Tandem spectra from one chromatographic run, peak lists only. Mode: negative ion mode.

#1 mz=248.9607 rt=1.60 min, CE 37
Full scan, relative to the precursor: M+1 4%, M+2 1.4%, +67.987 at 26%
{"ms2": {"112.9858": 1.000}}

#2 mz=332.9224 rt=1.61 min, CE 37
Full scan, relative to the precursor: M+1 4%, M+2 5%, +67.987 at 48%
{"ms2": {"112.9857": 1.000, "180.9733": 0.045}}

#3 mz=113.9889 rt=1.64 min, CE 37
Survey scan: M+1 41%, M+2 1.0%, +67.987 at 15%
{"ms2": {"59.8370": 0.198, "65.2007": 0.212, "70.7684": 1.000, "70.7727": 0.936, "72.3168": 0.210, "97.3827": 0.482, "98.2511": 0.222}}

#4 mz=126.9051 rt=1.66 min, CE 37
{"ms2": {"126.9051": 1.000}}

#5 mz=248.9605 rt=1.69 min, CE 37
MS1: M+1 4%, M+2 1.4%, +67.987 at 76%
{"ms2": {"112.9857": 1.000, "113.9891": 0.969}}

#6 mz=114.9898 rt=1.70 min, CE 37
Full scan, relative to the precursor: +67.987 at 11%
{"ms2": {"53.0471": 0.790, "70.0773": 0.825, "72.0755": 1.000, "90.8947": 0.825}}

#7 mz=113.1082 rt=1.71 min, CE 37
{"ms2": {"66.1019": 0.272, "72.1389": 0.275, "84.9909": 1.000, "96.3686": 0.293, "97.3895": 0.939}}

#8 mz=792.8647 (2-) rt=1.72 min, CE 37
{"ms2": {"112.9858": 1.000, "180.9734": 0.129, "248.9607": 0.457, "316.9484": 0.271, "384.9362": 0.131, "452.9249": 0.048}}

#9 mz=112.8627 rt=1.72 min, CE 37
{"ms2": {"51.7232": 0.369, "55.2113": 0.396, "61.6006": 0.408, "66.2324": 0.426, "68.6450": 0.476, "84.9908": 1.000, "93.1970": 0.369, "94.1734": 0.437, "104.6395": 0.392}}

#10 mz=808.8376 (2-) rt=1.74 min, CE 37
{"ms2": {"70.6245": 0.074, "112.9858": 1.000, "180.9733": 0.170, "248.9607": 0.673, "316.9486": 0.459, "384.9365": 0.235, "452.9234": 0.073, "520.9088": 0.033}}

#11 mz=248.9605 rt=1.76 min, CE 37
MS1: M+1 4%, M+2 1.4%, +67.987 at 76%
{"ms2": {"77.9695": 0.056, "112.9859": 1.000, "114.9901": 0.956, "124.0584": 0.066}}

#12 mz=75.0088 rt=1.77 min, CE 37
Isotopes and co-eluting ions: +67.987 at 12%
{"ms2": {"72.9932": 0.095, "75.0088": 1.000}}

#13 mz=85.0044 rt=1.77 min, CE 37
{"ms2": {"72.4145": 0.162, "81.3897": 0.090, "82.9192": 0.085, "85.0045": 1.000}}

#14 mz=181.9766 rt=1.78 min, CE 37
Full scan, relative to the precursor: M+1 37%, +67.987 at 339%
{"ms2": {"60.0689": 0.063, "99.1060": 0.065, "112.9857": 0.369, "113.9891": 1.000}}

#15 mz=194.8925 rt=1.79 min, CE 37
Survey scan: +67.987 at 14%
{"ms2": {"126.9050": 1.000, "194.8925": 0.039}}

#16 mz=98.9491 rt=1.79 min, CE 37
{"ms2": {"54.8374": 0.017, "69.8635": 0.015, "82.9541": 0.016, "98.9490": 1.000}}

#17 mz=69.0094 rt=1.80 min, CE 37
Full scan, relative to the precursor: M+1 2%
{"ms2": {"50.6530": 0.134, "63.9282": 0.148, "69.0095": 1.000}}

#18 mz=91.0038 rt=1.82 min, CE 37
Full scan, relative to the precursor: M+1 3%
{"ms2": {"62.9030": 0.522, "72.7033": 1.000, "81.4236": 0.553, "83.6610": 0.525}}

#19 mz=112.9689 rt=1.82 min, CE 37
{"ms2": {"75.9502": 0.534, "84.8255": 0.446, "84.9907": 1.000}}

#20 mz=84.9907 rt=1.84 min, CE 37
{"ms2": {"52.9314": 0.743, "54.2326": 0.678, "57.9934": 0.715, "64.2022": 0.671, "72.6993": 1.000}}

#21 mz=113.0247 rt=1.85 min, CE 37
{"ms2": {"54.4891": 0.236, "67.2101": 0.246, "72.7231": 0.408, "84.9907": 1.000, "89.1493": 0.243, "97.2625": 0.238}}

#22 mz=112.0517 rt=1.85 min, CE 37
{"ms2": {"91.4704": 0.078, "91.8360": 0.080, "112.0517": 1.000}}

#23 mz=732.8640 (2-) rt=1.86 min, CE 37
{"ms2": {"66.2713": 0.062, "94.2749": 0.059, "112.9858": 1.000, "144.1169": 0.061, "179.8067": 0.060, "180.9732": 0.089, "248.9604": 0.348, "293.5989": 0.063, "316.9493": 0.209, "338.3446": 0.072, "354.4528": 0.059, "384.9363": 0.077, "397.2769": 0.064, "399.4642": 0.063, "506.1475": 0.069, "642.8539": 0.066, "823.4087": 0.067, "1093.3126": 0.067}}

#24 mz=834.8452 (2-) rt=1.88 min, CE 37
{"ms2": {"52.7222": 0.068, "77.3839": 0.049, "78.8542": 0.059, "94.9448": 0.057, "112.9857": 1.000, "120.5165": 0.058, "180.9743": 0.064, "248.9612": 0.256, "316.9479": 0.244, "885.3787": 0.062}}

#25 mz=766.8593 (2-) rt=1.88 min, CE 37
{"ms2": {"57.6357": 0.073, "62.7122": 0.058, "62.8783": 0.056, "67.0022": 0.066, "69.0273": 0.069, "112.9859": 1.000, "180.9728": 0.118, "199.0782": 0.063, "248.9611": 0.352, "252.1510": 0.073, "298.0318": 0.075, "300.2613": 0.064, "316.9488": 0.277, "383.8498": 0.072, "515.6794": 0.071}}

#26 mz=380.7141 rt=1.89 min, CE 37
{"ms2": {"126.9051": 1.000, "380.7153": 0.106}}

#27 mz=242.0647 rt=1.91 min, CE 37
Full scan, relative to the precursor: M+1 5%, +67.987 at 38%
{"ms2": {"72.4288": 0.244, "72.5316": 0.173, "102.0563": 1.000, "137.4643": 0.156, "170.0438": 0.255, "174.0778": 0.225}}

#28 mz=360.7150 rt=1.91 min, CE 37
{"ms2": {"57.2443": 0.048, "126.9052": 0.617, "307.8996": 0.048, "335.4708": 0.055, "360.7158": 1.000}}

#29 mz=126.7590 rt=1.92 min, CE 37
{"ms2": {"126.9052": 1.000}}

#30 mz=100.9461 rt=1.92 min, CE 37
{"ms2": {"55.9524": 0.032, "73.0127": 0.051, "84.9514": 0.035, "100.9462": 1.000}}

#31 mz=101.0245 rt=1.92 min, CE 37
{"ms2": {"63.2475": 0.849, "74.8045": 1.000, "90.5900": 0.942}}

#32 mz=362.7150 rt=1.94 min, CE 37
{"ms2": {"60.0039": 0.055, "95.0706": 0.059, "126.9050": 0.755, "362.7153": 1.000}}

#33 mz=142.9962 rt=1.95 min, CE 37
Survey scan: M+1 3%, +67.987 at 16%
{"ms2": {"71.9514": 0.072, "75.0086": 1.000, "116.7533": 0.070}}

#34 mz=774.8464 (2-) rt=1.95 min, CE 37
{"ms2": {"112.9857": 1.000, "180.9725": 0.108, "248.9604": 0.287, "316.9474": 0.134}}

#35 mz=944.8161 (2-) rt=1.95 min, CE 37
{"ms2": {"112.9856": 1.000, "180.9734": 0.214, "248.9602": 0.659, "316.9485": 0.450, "384.9376": 0.177, "452.9220": 0.124, "520.9077": 0.060}}

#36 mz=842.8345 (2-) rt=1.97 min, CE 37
{"ms2": {"70.5949": 0.039, "83.3930": 0.036, "85.8342": 0.036, "112.9857": 1.000, "126.9055": 0.040, "138.6843": 0.037, "180.9734": 0.087, "194.8927": 0.046, "248.9609": 0.328, "316.9488": 0.168, "319.3789": 0.039, "326.7661": 0.042, "384.9385": 0.058, "386.2351": 0.039, "468.3858": 0.043, "572.3695": 0.042}}

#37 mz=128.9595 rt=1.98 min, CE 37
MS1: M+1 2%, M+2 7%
{"ms2": {"51.9238": 0.162, "64.3234": 0.174, "71.1901": 1.000, "78.8585": 0.194, "86.3839": 0.192, "98.7926": 0.171, "122.2708": 0.160}}

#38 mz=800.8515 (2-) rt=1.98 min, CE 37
{"ms2": {"66.7719": 0.042, "67.0213": 0.040, "69.2216": 0.039, "86.0540": 0.039, "112.5401": 0.040, "112.9857": 1.000, "152.0257": 0.043, "161.9046": 0.047, "180.9732": 0.081, "248.9611": 0.456, "259.4833": 0.040, "316.9485": 0.260, "384.9370": 0.083, "404.6806": 0.050, "408.2617": 0.050, "597.6980": 0.065, "1157.7002": 0.046, "1254.5448": 0.052}}

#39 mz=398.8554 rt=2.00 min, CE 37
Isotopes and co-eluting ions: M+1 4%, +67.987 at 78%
{"ms2": {"126.9050": 1.000, "132.3227": 0.032, "194.8925": 0.670}}

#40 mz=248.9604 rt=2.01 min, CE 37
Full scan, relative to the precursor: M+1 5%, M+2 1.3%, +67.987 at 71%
{"ms2": {"112.9857": 1.000}}

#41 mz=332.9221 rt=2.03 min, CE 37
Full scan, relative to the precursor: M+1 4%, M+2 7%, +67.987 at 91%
{"ms2": {"112.9856": 1.000, "180.9730": 0.055}}

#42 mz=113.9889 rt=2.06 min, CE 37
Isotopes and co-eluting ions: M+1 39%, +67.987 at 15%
{"ms2": {"82.1207": 1.000}}

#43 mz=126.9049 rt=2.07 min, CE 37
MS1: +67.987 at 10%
{"ms2": {"126.9052": 1.000}}

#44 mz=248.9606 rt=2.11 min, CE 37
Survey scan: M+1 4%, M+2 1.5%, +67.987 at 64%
{"ms2": {"72.6590": 0.080, "80.7194": 0.047, "112.9858": 1.000, "113.9891": 0.952, "197.7328": 0.054, "212.7334": 0.055, "213.5324": 0.053}}

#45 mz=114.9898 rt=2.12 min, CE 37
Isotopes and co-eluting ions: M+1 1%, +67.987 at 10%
{"ms2": {"56.4003": 0.197, "63.2847": 0.169, "71.2498": 0.174, "71.2534": 1.000, "72.1181": 0.180, "75.4653": 0.168, "75.9032": 0.166}}

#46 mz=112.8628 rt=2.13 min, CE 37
{"ms2": {"50.2278": 0.495, "54.9581": 0.426, "65.4897": 0.469, "72.7024": 0.703, "84.9905": 1.000, "105.5384": 0.482, "108.0663": 0.512}}

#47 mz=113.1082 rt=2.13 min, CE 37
{"ms2": {"57.1995": 0.415, "84.9908": 1.000, "109.7186": 0.435}}

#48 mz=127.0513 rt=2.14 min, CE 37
{"ms2": {"126.9051": 1.000}}

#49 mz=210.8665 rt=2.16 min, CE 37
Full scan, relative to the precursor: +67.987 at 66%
{"ms2": {"75.0089": 0.331, "126.9054": 1.000, "142.9964": 0.071, "151.9115": 0.036}}

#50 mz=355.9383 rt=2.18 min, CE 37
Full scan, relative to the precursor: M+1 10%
{"ms2": {"55.3024": 0.121, "63.5533": 0.114, "68.7354": 0.143, "108.5626": 0.122, "126.9053": 1.000}}

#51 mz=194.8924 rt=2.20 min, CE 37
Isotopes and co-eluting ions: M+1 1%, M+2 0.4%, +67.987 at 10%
{"ms2": {"126.9052": 1.000}}

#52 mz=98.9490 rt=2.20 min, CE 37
{"ms2": {"82.9542": 0.053, "98.9491": 1.000}}

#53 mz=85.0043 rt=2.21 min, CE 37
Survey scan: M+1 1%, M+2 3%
{"ms2": {"52.3117": 0.067, "62.4456": 0.067, "76.7404": 0.061, "85.0044": 1.000}}

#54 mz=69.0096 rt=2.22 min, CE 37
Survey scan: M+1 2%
{"ms2": {"57.3982": 0.152, "69.0095": 1.000}}

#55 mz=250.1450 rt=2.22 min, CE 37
{"ms2": {"52.8957": 0.027, "112.9857": 0.489, "113.9891": 0.499, "190.1514": 0.031, "250.1449": 1.000}}

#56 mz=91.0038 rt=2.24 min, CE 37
{"ms2": {"71.4921": 1.000}}

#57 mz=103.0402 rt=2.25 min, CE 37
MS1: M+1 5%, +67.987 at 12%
{"ms2": {"53.7100": 0.142, "59.0136": 1.000, "59.4037": 0.176, "61.7875": 0.120, "72.5400": 0.185, "94.7099": 0.187, "103.0398": 0.163}}

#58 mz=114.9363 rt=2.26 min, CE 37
{"ms2": {"55.5618": 0.048, "70.7674": 0.410, "90.7167": 0.042, "94.9240": 0.043, "114.9364": 1.000}}

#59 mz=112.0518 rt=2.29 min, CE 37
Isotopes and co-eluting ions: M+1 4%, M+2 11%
{"ms2": {"56.7338": 0.082, "60.3773": 0.082, "62.4362": 0.081, "64.1413": 0.087, "67.8075": 0.083, "70.6214": 0.213, "70.6256": 0.526, "97.3897": 0.182, "103.1417": 0.086, "112.0519": 1.000}}

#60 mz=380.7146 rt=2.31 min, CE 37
{"ms2": {"126.9052": 1.000, "380.7147": 0.123}}

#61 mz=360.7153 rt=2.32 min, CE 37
{"ms2": {"87.0968": 0.043, "126.9055": 0.558, "232.7324": 0.047, "360.7157": 1.000}}

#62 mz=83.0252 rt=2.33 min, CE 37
{"ms2": {"77.8651": 0.192, "83.0253": 1.000}}

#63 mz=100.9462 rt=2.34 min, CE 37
{"ms2": {"84.9511": 0.049, "100.9461": 1.000}}

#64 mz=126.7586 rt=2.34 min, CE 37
{"ms2": {"126.9051": 1.000}}

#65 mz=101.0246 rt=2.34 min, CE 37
{"ms2": {"84.9511": 1.000}}

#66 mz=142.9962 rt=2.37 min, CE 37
{"ms2": {"53.4226": 0.117, "71.3299": 0.484, "75.0088": 1.000, "79.1264": 0.097, "82.5054": 0.090, "90.9111": 0.095, "100.3200": 0.089}}

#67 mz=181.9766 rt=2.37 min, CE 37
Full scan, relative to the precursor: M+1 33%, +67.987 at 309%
{"ms2": {"57.4896": 0.231, "91.9803": 0.241, "112.9858": 0.252, "113.9893": 1.000}}

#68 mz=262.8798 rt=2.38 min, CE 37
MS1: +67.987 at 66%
{"ms2": {"59.7432": 0.052, "72.4300": 0.106, "93.5984": 0.054, "126.9050": 1.000, "130.6234": 0.058, "194.8934": 0.391}}

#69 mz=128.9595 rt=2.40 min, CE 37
{"ms2": {"68.3952": 0.185, "71.2570": 1.000, "98.9642": 0.151, "107.5833": 0.170}}

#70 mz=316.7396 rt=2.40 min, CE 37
{"ms2": {"112.9858": 1.000, "180.9734": 0.050, "316.7395": 0.042}}

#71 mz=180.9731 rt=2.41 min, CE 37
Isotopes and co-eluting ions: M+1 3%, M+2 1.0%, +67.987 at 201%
{"ms2": {"112.9858": 1.000}}

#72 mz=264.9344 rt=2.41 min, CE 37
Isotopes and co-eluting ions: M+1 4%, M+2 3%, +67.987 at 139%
{"ms2": {"52.3005": 0.101, "69.2086": 0.095, "74.9127": 0.104, "85.2639": 0.113, "88.5334": 0.111, "91.5047": 0.105, "112.9856": 1.000, "119.2035": 0.117, "119.2131": 0.095}}

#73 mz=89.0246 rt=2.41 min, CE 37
{"ms2": {"69.0775": 0.553, "89.0247": 1.000}}

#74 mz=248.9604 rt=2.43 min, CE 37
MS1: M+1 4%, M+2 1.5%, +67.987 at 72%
{"ms2": {"112.9856": 1.000}}

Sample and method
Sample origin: Mus musculus
Mass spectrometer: Thermo Q Exactive Plus Orbitrap
Study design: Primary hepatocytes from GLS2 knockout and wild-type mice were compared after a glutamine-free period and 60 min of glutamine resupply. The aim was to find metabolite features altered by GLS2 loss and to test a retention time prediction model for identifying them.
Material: primary hepatocytes
Time: 60 min after glutamine
Treatment: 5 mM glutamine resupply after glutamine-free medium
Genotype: wild type
This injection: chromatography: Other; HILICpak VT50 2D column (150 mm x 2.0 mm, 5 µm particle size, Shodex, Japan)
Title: GLS2KO vs WT mouse hepatocytes
